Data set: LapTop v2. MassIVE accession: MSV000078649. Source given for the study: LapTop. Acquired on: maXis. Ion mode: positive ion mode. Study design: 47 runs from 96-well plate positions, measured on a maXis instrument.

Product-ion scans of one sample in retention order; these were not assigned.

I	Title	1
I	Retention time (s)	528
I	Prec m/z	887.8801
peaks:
130.0127;63
158.9930;76
164.9478;85
203.0793;55
226.9888;57
266.0114;56
266.1022;58
408.9120;63
421.1422;56
437.9235;66
445.3663;58
494.3865;59
573.4525;65
601.4291;77
629.5032;100
809.0011;57
862.3412;70
885.7783;84

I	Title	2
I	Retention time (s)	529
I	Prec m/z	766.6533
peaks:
226.9890;33
260.2728;10
362.9863;12
430.9897;20
484.3568;8
513.1990;8
698.6034;100
699.1003;50
699.6121;55
700.0994;12
700.6627;8
734.6180;9
737.1047;8
763.6351;11
764.0771;9
764.1415;21
764.6702;20
764.9924;10

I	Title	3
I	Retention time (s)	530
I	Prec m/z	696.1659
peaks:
185.1705;100
272.2515;80

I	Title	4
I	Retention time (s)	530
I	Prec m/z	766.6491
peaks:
135.1522;10
158.9987;11
226.9995;48
294.9998;15
363.0020;10
431.0008;18
499.0068;9
698.6313;100
699.1292;60
699.6270;41
700.5972;10
735.6432;9
763.1680;10
763.6779;14
764.1858;35
764.3527;12
764.6956;17
765.0470;9

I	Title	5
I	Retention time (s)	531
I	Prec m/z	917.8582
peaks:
226.9982;86
232.9562;61
266.0142;85
363.0012;52
402.0128;59
470.0117;59
771.0377;46
882.0314;53
882.2769;47
886.7448;79
888.7652;63
914.2482;100
914.8474;54
915.1985;46
915.7676;61
915.8125;95
915.8712;78
916.3271;55

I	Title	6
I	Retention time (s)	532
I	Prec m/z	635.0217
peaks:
130.0077;12
158.9913;43
226.9907;100
227.9941;21
228.9947;21
294.9835;17
319.2497;12
347.2802;15
362.9873;33
384.2967;13
430.9814;21
543.9450;13
613.5390;12
631.5934;29
632.5289;15
632.5637;23
632.5978;26
632.8644;12

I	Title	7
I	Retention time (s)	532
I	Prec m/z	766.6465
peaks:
226.9903;61
362.9837;18
430.9800;17
498.9868;15
697.6196;16
698.6043;99
699.1091;100
699.6145;54
724.1231;15
762.6591;18
763.6487;20
763.9005;15
763.9921;18
764.1616;66
764.3079;17
764.6548;28
765.1401;34
766.6545;17

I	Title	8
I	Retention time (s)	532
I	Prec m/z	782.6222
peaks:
158.9930;12
226.9904;18
363.0111;12
366.0751;11
402.0034;10
646.5498;10
698.6060;100
699.1083;58
699.6068;34
700.1140;23
700.6063;13
707.2433;12
750.2054;10
779.2286;11
779.6763;12
780.1525;13
780.6351;12
780.7028;11

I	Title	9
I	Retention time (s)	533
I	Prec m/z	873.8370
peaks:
130.0179;13
142.9710;13
158.9851;27
159.9838;15
226.9852;100
265.9987;26
294.9805;25
363.9685;14
401.9947;14
430.9779;19
465.1110;14
619.4728;18
698.6103;15
699.1012;14
834.6375;13
837.6832;13
856.8323;13
871.7567;23

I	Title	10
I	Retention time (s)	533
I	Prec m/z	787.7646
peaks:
130.0085;52
142.9687;51
158.9852;59
226.9821;81
227.1658;49
243.9770;68
503.3663;79
698.5932;94
699.1004;70
699.6198;50
719.1151;52
754.6097;57
783.7224;55
784.6343;89
785.1356;61
785.6495;100
785.6894;76
787.7673;84

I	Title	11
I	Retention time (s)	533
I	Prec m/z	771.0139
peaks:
158.9874;24
226.9839;100
265.9953;33
294.9756;19
362.9787;33
363.9912;18
430.9744;53
498.9673;26
699.0864;42
699.5823;26
700.1014;28
701.6636;15
702.6223;16
767.6650;30
767.6996;28
768.6129;15
768.6509;13
768.6966;15

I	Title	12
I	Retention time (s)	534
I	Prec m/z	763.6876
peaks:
96.0274;12
226.9829;22
265.9962;19
447.3027;14
657.4601;15
698.5892;100
699.0922;61
699.5772;24
700.0986;15
717.5748;13
728.1051;16
729.1109;16
741.9301;13
742.9325;13
745.6614;15
759.6854;13
761.2833;14
761.6441;24

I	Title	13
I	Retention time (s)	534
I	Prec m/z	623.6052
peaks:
121.1296;11
129.0941;10
133.1382;9
151.1876;9
159.1823;10
173.2250;10
185.1858;13
189.0035;9
203.9217;10
211.1460;100
213.2062;10
215.1124;17
215.2309;9
395.4636;32
553.5422;9
620.7100;10
621.5783;10
621.6481;12

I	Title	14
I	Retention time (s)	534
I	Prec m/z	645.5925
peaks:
130.0267;16
131.1198;16
147.1533;15
149.1723;15
157.1604;16
159.1606;16
191.7691;15
232.9757;15
233.1336;100
243.2045;23
267.1960;15
335.2659;29
363.3142;24
563.1745;24
628.8271;17
642.2327;16
643.6110;20
643.6456;35

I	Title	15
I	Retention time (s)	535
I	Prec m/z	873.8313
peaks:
158.9997;19
227.0049;72
295.0023;21
318.2374;13
351.0114;14
413.4019;13
470.0352;15
499.0238;13
678.6271;16
698.6464;13
806.7056;17
838.7845;16
839.8042;14
871.2833;18
871.7823;25
871.8043;13
871.8687;25
873.8442;100

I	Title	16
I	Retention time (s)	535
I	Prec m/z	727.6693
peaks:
227.0071;9
266.0354;4
376.0670;4
443.3408;6
594.6074;5
645.6121;13
656.5743;4
659.6826;5
685.6116;9
698.6590;100
699.1597;40
699.6671;13
707.9959;5
723.6538;6
724.7665;10
724.9691;5
725.1594;5
726.1617;5

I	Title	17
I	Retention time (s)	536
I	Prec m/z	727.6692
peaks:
227.0243;10
263.3309;7
266.0380;8
528.5145;7
546.6929;7
591.6315;8
645.6439;11
655.1837;7
683.6414;7
685.6439;10
686.6479;14
698.7054;100
699.2032;53
708.7897;7
723.8017;7
724.7932;9
725.1925;11
725.7702;9

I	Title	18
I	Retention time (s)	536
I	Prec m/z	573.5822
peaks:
109.1314;9
119.9950;10
130.0316;12
143.1349;15
200.1549;9
261.2254;100
262.2266;22
263.2353;11
266.0512;9
267.7133;9
272.1307;10
319.2548;10
365.2549;12
411.4894;18
412.4843;16
553.5522;11
570.5580;12
571.2280;14

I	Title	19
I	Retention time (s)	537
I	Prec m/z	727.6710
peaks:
90.9998;11
159.0048;11
227.0124;19
262.3290;25
417.3370;13
447.3908;11
469.4237;13
593.6177;21
685.6161;20
686.6259;21
698.6823;100
699.1785;35
699.6719;16
708.7671;19
724.7870;12
724.8074;19
725.1639;11
725.6771;11

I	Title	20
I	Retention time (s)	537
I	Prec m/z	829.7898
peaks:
158.1237;43
159.0070;100
161.1842;42
227.0178;55
266.0382;71
312.0226;39
337.2504;40
379.2856;41
571.4847;48
640.1008;39
728.1973;39
793.7402;55
794.7404;53
795.2468;54
795.7371;41
801.7374;45
827.7739;93
827.8444;55

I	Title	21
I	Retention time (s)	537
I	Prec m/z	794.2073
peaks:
130.0259;42
159.0097;70
266.0383;44
352.9839;47
597.5521;40
621.2282;39
672.0829;39
699.2014;39
727.6977;59
728.2382;56
757.2403;39
757.9574;42
763.7491;77
764.2197;55
790.0845;40
790.7749;49
791.2073;41
791.7733;100

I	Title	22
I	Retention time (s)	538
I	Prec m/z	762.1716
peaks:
227.0027;36
266.0216;26
352.9713;17
698.6328;14
726.6674;24
727.6707;100
728.1743;98
728.6687;57
729.1722;14
732.5759;13
739.1627;16
739.6602;13
744.8939;13
758.6581;18
758.7338;19
759.1957;15
759.6477;13
759.7059;18

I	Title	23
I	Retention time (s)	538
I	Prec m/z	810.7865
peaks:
130.0132;13
130.0329;10
161.1579;10
217.1347;11
227.0008;43
266.0209;13
431.0017;13
433.3085;12
525.2596;11
529.4316;15
608.1740;10
644.5469;12
698.6434;10
727.6579;25
764.3303;10
808.2393;16
809.2799;11
810.7869;100

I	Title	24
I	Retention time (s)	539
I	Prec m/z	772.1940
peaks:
142.9726;13
159.0020;33
203.1648;15
227.0027;93
227.9976;25
243.0713;13
363.0115;100
431.0103;48
478.3855;13
499.0097;24
635.0060;14
736.1596;14
741.6653;13
769.1340;14
769.7358;51
769.7568;38
770.6876;16
772.1911;46

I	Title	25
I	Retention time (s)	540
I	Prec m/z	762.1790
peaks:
227.0053;13
363.0035;7
422.9580;7
726.6602;12
727.1356;7
727.1846;15
727.6761;100
728.1832;60
728.6824;49
729.1844;13
729.6812;15
758.6582;25
758.7737;10
759.1704;11
759.6680;14
759.7297;12
760.5278;6
762.1774;7

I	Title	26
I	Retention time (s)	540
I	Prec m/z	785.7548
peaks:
158.9990;13
227.0073;25
266.0285;18
280.3372;11
383.4143;15
433.7578;11
502.3960;11
526.4347;14
529.4468;13
596.8532;11
728.7216;13
749.6964;22
750.1759;11
750.6654;25
764.7483;12
767.4730;13
783.3750;11
785.7601;100

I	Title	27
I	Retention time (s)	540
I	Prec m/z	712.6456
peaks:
173.1937;26
198.0146;19
227.0057;22
266.0272;23
267.0501;12
297.3389;12
305.0450;17
359.3351;18
376.0824;12
429.3789;13
486.4599;13
577.4106;12
645.6425;13
690.2947;13
709.6967;17
710.1582;15
710.7267;12
712.6467;100

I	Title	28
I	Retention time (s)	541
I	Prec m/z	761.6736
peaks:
200.9994;3
227.0135;4
266.0348;10
573.5374;3
695.6104;3
727.6969;100
728.2006;71
728.6992;38
729.1995;10
729.7007;8
757.7590;5
758.7731;5
759.7039;4

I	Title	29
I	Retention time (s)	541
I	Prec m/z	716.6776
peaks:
159.0089;29
173.2018;43
185.1860;36
214.2133;32
371.3383;25
445.4381;34
487.4538;28
683.6503;31
712.6503;31
712.6838;45
713.1738;68
713.2264;27
713.6832;100
713.7202;36
713.7291;58
714.7025;28
714.7266;27
715.1268;30

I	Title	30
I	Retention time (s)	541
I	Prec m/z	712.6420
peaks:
115.1438;54
173.2000;76
185.1848;81
198.0238;67
227.0122;73
243.2402;97
266.0378;70
301.2881;84
399.8861;56
429.3807;78
487.4292;52
543.5386;64
646.6358;74
647.6472;69
681.1108;54
687.6556;59
709.7095;65
710.6860;100

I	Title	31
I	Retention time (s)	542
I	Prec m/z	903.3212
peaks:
218.9742;24
227.0107;62
239.2113;24
320.3495;28
363.0233;100
402.0462;25
431.0257;67
499.0245;46
530.4113;24
567.0333;56
635.0481;32
703.0597;43
726.7018;25
866.8409;25
899.8625;56
900.3246;38
900.8771;35
900.9204;33

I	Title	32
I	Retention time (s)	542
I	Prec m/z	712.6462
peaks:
173.1858;81
185.1753;95
214.1916;54
216.9596;41
226.9982;43
266.0180;100
429.3466;60
432.3607;77
597.2788;41
647.6959;46
678.9337;53
689.5945;53
689.6078;40
692.2676;65
692.5986;45
709.2766;41
710.7041;52
711.1429;61

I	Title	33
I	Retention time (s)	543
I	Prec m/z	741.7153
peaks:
130.0071;50
158.9971;63
173.1899;46
226.9979;100
266.0115;80
271.0340;53
417.4201;45
430.9946;65
485.3927;65
539.4536;52
697.6507;63
717.2897;64
719.6136;42
738.3007;58
739.0953;46
739.6235;44
739.7086;48
740.1179;73

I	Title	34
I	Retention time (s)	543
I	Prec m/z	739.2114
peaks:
130.0121;35
173.1841;32
198.0112;28
226.9936;53
266.0116;100
363.0017;30
402.0185;51
470.0191;84
646.0131;27
689.2772;29
705.5999;32
735.6559;33
736.0276;34
736.6459;51
736.7336;29
737.1112;54
737.6046;59
737.7080;29

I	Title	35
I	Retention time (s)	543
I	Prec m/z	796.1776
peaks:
130.0115;14
141.1221;13
196.1818;13
226.9960;24
363.0038;31
661.5618;15
685.6118;13
727.6528;100
727.7913;16
728.1487;90
728.6540;38
729.1615;13
765.6387;20
767.6099;13
781.6736;17
792.6994;25
793.1931;17
793.7145;51

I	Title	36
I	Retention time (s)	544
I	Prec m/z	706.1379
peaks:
158.9972;49
195.2265;19
227.0031;93
229.0052;19
266.0256;18
279.2262;17
363.0150;77
365.2223;32
431.0063;38
499.0251;21
663.7621;18
687.6227;17
688.6295;19
693.8841;17
702.3139;19
702.6785;26
703.6777;65
706.1406;100

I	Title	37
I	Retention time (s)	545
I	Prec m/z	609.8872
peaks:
130.1492;13
133.0166;15
144.0577;11
200.9896;15
225.2619;12
228.0132;13
255.3120;11
256.2980;11
266.0265;11
330.3066;13
405.0767;13
538.2319;11
540.5208;14
573.5282;16
574.2427;12
607.6185;20
608.0461;15
609.8821;100

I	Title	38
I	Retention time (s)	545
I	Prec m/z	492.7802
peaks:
102.8595;7
155.0217;10
193.0383;7
219.1088;6
281.2386;6
349.2302;6
355.0667;6
360.2264;8
383.9138;11
389.3647;8
423.6870;6
427.2885;6
453.4874;6
476.4243;8
487.4342;8
490.3802;6
490.4352;8
492.7737;100

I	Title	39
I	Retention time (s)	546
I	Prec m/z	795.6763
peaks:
227.0026;17
249.1915;8
266.0198;15
363.0070;10
662.6179;8
727.6650;100
728.1723;86
728.6704;56
729.1780;21
729.6572;11
772.6852;10
792.2098;8
792.7122;24
793.2037;25
793.7140;33
793.7520;19
794.0299;12
795.6743;9

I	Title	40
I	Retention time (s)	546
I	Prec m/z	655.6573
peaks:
130.0208;17
179.0659;17
213.1450;17
225.1678;21
227.0044;18
228.1909;18
317.2819;23
331.1492;18
359.3061;22
426.4462;17
465.4157;18
577.1614;19
591.5732;17
629.5624;20
636.0557;19
653.1511;19
653.5892;28
655.6514;100

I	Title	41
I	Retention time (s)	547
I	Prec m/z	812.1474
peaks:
158.9911;26
198.0112;13
226.9961;25
266.0150;34
362.9913;11
470.0199;12
498.9818;15
606.0260;11
726.6781;11
727.3752;13
727.6422;90
728.1445;100
728.6424;28
729.6348;13
737.6118;11
809.6589;11
809.6862;19
809.7798;19

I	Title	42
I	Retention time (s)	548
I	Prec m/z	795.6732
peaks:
135.0312;14
158.9995;17
266.0143;25
584.0449;14
587.5103;13
720.1592;13
727.6721;89
728.1769;100
728.6807;69
728.7375;13
729.1734;21
729.1901;15
729.2081;19
729.6825;14
756.2057;18
792.7240;28
793.2245;60
793.7259;33

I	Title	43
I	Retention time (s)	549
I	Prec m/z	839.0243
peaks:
227.0054;100
266.0232;14
295.0187;17
296.0162;13
363.0086;65
391.9954;13
402.0341;18
431.0152;40
432.0258;16
442.3922;15
499.0224;19
567.0233;19
570.3903;13
635.0105;14
703.0212;25
727.6809;29
728.7017;15
836.7883;16

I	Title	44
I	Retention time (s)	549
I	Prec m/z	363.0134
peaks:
52.9613;39
66.9956;27
90.9901;24
95.0774;31
127.1383;26
159.0008;56
163.1143;32
177.1520;33
227.0073;100
228.0166;28
243.1646;31
247.1271;32
256.7699;32
262.1996;38
293.0085;33
295.0785;33
360.9825;25
361.3235;31

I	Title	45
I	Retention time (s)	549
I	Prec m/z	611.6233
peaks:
130.0104;12
158.9971;11
231.1028;9
310.3776;14
326.3792;9
327.2610;12
328.2753;11
377.1564;9
512.5600;10
568.0005;10
584.3105;9
608.4799;9
608.5372;18
608.8527;11
609.0588;12
609.2012;11
609.8652;12
611.6211;100

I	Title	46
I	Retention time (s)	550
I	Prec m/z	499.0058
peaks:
91.9981;12
158.9961;92
161.0006;21
165.1181;10
226.9963;100
253.1696;9
265.2066;16
266.0243;23
267.0330;14
273.2265;11
294.9925;11
371.4125;11
414.3368;10
431.0456;13
433.3525;10
478.5271;10
496.4239;14
497.3248;12

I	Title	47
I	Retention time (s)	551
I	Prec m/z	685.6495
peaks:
130.0223;9
198.0479;6
205.1832;7
227.0060;18
241.0247;6
266.0338;6
346.3498;6
373.2921;8
383.3004;7
401.3338;100
402.3369;11
403.3376;22
411.4904;8
459.4537;7
619.6793;8
682.7106;10
683.6930;8
684.1461;14

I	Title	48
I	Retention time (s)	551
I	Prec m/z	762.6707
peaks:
227.0101;6
727.6927;100
728.1931;64
728.6971;33
729.2001;15
729.7078;5

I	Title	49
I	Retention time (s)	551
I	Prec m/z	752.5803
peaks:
227.0058;16
239.1789;8
341.2172;8
363.0188;11
682.0086;8
706.9747;8
709.5583;100
710.5654;46
711.5608;81
712.5677;36
714.5488;11
727.6810;12
735.3256;9
748.6927;10
749.7138;10
750.3173;8
750.6579;9
750.7672;11

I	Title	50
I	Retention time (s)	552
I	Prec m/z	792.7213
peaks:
227.0096;57
266.0212;61
363.0112;55
397.3932;34
431.0258;31
470.0294;35
538.0651;37
709.2767;41
727.6901;66
728.1882;100
728.7108;90
756.2064;42
756.7220;41
757.2048;42
757.2280;39
757.7076;36
788.7850;32
790.7314;50

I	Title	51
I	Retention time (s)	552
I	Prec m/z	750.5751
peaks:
227.0055;13
253.1841;10
331.2197;17
387.3086;10
441.4308;10
471.2730;13
505.3578;10
638.4272;10
653.4553;10
653.4932;14
693.5187;27
694.5233;15
695.5190;11
709.5563;100
710.5568;54
711.5515;77
711.6312;9
712.5541;31

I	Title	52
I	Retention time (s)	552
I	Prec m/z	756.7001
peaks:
227.0047;13
337.1620;8
431.0801;8
470.0572;9
597.8669;9
702.6520;8
711.5439;25
712.5586;28
713.5598;12
727.6858;65
728.1850;75
728.3900;8
728.6821;11
740.6589;9
753.6880;15
753.7585;8
755.1994;10
756.7096;100

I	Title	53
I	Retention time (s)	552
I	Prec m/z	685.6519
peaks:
167.0532;9
227.0047;14
250.0706;9
307.2561;10
340.1152;10
363.0178;9
401.1192;10
401.2762;9
401.3265;100
402.3347;31
403.3420;23
431.4972;9
497.4582;9
509.4970;10
682.7789;11
683.6490;19
683.8691;11
684.1503;10

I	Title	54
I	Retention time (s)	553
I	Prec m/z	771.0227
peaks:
191.1601;15
227.0059;100
228.0107;20
229.0139;22
266.0282;15
295.0076;22
319.2296;24
363.0138;63
431.0173;79
470.0436;22
499.0188;36
500.0208;17
567.0258;27
727.6912;23
728.1887;19
736.6863;20
768.7319;29
769.2209;20

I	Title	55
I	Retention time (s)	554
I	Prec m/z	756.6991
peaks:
216.9585;22
226.9906;30
266.0028;36
362.9991;33
611.1710;16
692.5639;16
711.4838;41
712.5005;63
713.4944;18
714.5122;16
721.1545;16
727.6251;100
728.1251;77
728.6255;42
736.2654;15
753.6484;30
754.1694;16
754.6415;32

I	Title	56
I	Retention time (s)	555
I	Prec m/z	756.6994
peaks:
158.9956;27
226.9995;65
228.0046;25
266.0181;42
431.0068;23
451.6977;19
661.0383;19
711.5236;72
712.5170;60
727.5395;23
727.6589;100
728.1614;52
732.6172;23
745.9454;20
753.7159;20
753.8627;23
753.9125;25
754.7374;36

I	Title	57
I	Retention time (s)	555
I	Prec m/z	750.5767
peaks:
159.0001;18
226.9994;15
331.2155;20
387.2870;12
471.2520;22
505.2933;13
631.5504;14
653.4425;12
682.5756;12
693.5005;36
694.4940;29
695.4916;23
709.5243;100
710.5270;63
711.5263;69
712.5262;31
713.5004;12
713.5410;16

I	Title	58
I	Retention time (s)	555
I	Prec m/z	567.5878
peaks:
130.0122;10
136.1786;12
158.9978;42
175.1862;12
226.9998;100
228.0054;11
229.0658;11
240.1800;12
241.0869;12
295.0160;11
315.2511;10
363.0312;13
434.9958;13
436.2202;10
519.5873;12
538.3109;10
565.4891;12
565.5343;12

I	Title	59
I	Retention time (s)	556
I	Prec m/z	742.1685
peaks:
217.1234;16
226.9980;34
242.9896;19
266.0197;89
305.0404;16
330.3201;17
402.0197;62
404.3452;17
431.0000;26
470.0225;38
471.0075;19
629.9431;16
713.1132;36
716.3456;22
739.1574;17
739.6801;19
740.2938;32
742.1601;100

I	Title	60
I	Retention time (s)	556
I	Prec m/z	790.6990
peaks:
158.9995;10
227.0027;25
266.0265;13
363.0076;8
567.0164;8
606.0474;9
755.6917;16
756.1955;13
756.7061;100
756.7975;9
757.2028;87
757.7019;43
758.1954;28
760.2350;10
787.5630;8
788.2537;9
788.3266;12
788.6871;9

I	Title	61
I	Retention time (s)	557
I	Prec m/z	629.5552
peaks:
91.0013;27
198.0207;36
227.0058;100
253.0263;26
312.3176;28
317.2475;56
318.2483;32
323.1393;25
329.2739;26
447.8669;25
491.2979;26
530.4915;51
559.5607;41
586.5685;33
586.6159;30
626.6599;43
627.5668;32
627.6093;38

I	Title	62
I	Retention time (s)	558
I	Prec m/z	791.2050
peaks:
198.0126;5
226.9923;16
266.0128;5
430.9859;9
470.0225;5
533.9740;5
693.5731;5
728.1609;6
756.6702;100
757.1710;91
757.6699;37
758.1733;22
758.6891;5
787.7198;8
788.7379;6
789.1656;5
789.6713;6
791.1951;5

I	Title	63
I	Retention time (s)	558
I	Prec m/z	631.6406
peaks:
95.1024;13
158.9976;39
226.9943;57
271.1705;13
295.0010;15
306.1816;20
317.2341;100
347.2874;17
375.3199;18
418.3276;17
437.6972;14
474.4121;19
475.3839;15
530.4756;27
586.5477;14
628.2023;14
629.2088;49
629.5904;51

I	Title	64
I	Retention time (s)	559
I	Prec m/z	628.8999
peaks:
226.9871;10
308.2869;10
317.2329;100
318.2422;17
321.2271;9
345.2691;9
355.1086;10
523.4709;11
530.4819;27
558.5881;9
564.0435;9
586.5430;13
587.5436;15
610.2595;10
624.5443;9
626.6199;25
627.0276;14
627.1710;9

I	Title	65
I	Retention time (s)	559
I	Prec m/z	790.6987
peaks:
158.9940;4
226.9981;9
266.0167;3
499.9904;5
756.4913;4
756.6725;85
756.7672;3
757.1759;100
757.4601;4
757.6753;38
758.1764;14
758.6683;4
759.1813;3
787.6625;5
787.7190;3
788.2379;4
788.7263;7
790.6987;9

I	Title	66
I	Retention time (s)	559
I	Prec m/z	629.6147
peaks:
157.1538;11
158.9946;21
164.9488;11
244.7715;12
255.2065;20
282.2141;10
316.2781;12
317.2348;100
317.2868;12
318.2328;35
321.3876;17
347.3125;11
373.0589;10
418.3254;11
586.5607;14
605.5187;12
626.8527;10
627.5908;11

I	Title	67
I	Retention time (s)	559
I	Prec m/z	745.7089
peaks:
115.1343;48
158.9955;30
173.1832;72
214.2009;29
226.9914;33
266.0216;33
269.0268;21
272.2515;32
289.2905;31
347.3385;20
430.9901;27
601.5453;22
659.5790;22
709.5107;100
742.1516;46
742.6424;53
743.1456;31
743.6948;62

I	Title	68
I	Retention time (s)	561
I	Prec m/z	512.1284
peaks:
107.9896;10
130.0108;11
227.0077;5
238.0291;6
240.0182;4
242.9726;6
243.9886;7
267.2059;5
305.0169;5
314.0221;4
369.3353;4
443.3418;6
508.8807;5
509.1544;5
509.2755;5
509.5250;5
510.4911;7
512.1255;100

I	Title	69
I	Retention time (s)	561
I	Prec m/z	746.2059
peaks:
173.1872;100
185.1714;20
214.1986;23
227.0018;29
228.0010;24
231.2392;45
232.2583;30
243.2236;28
266.0132;36
337.1774;36
429.3662;21
709.5255;78
710.5238;21
710.6475;27
713.8668;22
720.2890;21
742.1677;29
743.7000;51

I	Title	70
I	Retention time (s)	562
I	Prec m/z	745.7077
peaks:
173.1914;100
200.9927;31
214.2025;36
227.0025;43
266.0208;67
289.3038;41
319.2895;30
337.1785;28
338.1862;28
405.0103;29
503.4658;31
709.5383;54
741.7568;27
742.1682;27
742.6901;30
743.1803;40
743.7083;59
744.1632;32

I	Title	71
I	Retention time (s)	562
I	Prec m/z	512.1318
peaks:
158.9959;5
226.8857;5
227.0014;14
237.0711;6
238.1378;5
243.0732;5
244.0011;5
266.0287;5
274.8550;5
285.1301;5
291.2845;6
291.6885;6
427.4153;6
455.3454;5
473.5631;8
488.9230;5
510.3965;5
512.1293;100

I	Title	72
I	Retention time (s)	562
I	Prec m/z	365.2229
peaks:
53.9186;23
89.8900;27
90.9964;30
130.0138;36
158.9990;100
166.7923;31
184.9341;24
227.0001;50
227.0325;27
229.0325;24
238.2207;34
243.1588;35
259.1489;23
301.2033;24
305.8423;24
362.3351;25
363.2782;27
363.3264;65

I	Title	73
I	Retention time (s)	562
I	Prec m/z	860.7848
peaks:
130.0211;11
159.0014;12
227.0007;27
233.1194;13
266.0220;28
288.0185;12
402.0245;13
651.5502;12
658.2067;13
719.1489;16
719.6794;13
756.6998;21
757.1960;13
757.2563;13
758.6852;12
792.7698;100
793.7687;35
858.2608;14

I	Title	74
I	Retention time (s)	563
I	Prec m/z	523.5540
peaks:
161.0158;57
184.9300;53
185.9320;75
189.2221;64
215.1118;60
221.1295;100
227.0055;66
237.0466;83
255.0674;55
265.1894;72
316.2197;75
330.7870;55
364.2606;79
422.3039;53
455.5533;51
517.2301;57
521.2223;74
521.5311;57
